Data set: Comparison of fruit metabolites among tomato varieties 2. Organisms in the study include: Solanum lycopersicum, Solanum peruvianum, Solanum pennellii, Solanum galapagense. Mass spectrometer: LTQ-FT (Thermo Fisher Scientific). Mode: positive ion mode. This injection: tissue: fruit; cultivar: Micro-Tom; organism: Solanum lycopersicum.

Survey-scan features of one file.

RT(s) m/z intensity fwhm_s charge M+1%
2377 759.558 4.7e3 13 - -
2379 522.284 2.5e4 17 - -
2379 541.274 1.1e4 51 - -
2379 761.572 6.9e3 44 - -
2379 376.116 5.5e3 15 - -
2381 522.275 5.9e3 10 - -
2382 142.098 1.7e4 26 - -
2382 382.030 1.4e4 22 - -
2382 740.525 1.1e4 42 - -
2382 520.309 6.9e3 17 - -
2384 811.404 1.6e4 31 - -
2384 1101.661 9.6e3 44 - -
2384 378.020 6.0e3 10 - -
2386 266.233 4.0e4 19 - -
2386 1119.732 3.2e4 321 - -
2386 469.348 1.1e4 8 - -
2386 380.041 6.3e3 19 - -
2389 755.570 9.0e3 33 - -
2393 540.956 9.4e3 54 - -
2393 1253.540 8.8e3 20 - -
2393 782.590 5.5e3 10 - -
2394 378.018 4.8e3 24 - -
2396 309.998 2.0e4 12 - -
2396 338.342 1.1e4 16 - -
2396 758.554 1.0e4 16 - -
2396 810.451 7.7e3 43 - -
2396 376.023 7.5e3 43 - -
2398 382.030 1.6e4 32 - -
2398 826.524 1.1e4 14 - -
2398 239.212 9.8e3 29 - -
2398 695.466 9.8e3 14 - -
2398 271.188 8.3e3 14 - -
2398 758.588 6.2e3 27 - -
2398 376.050 5.4e3 14 - -
2400 249.206 3.1e4 62 - -
2400 266.233 2.8e4 11 - -
2400 760.570 1.7e4 44 1 41
2401 381.036 2.6e4 31 - -
2401 308.001 2.0e4 27 - -
2401 311.222 1.7e4 9 - -
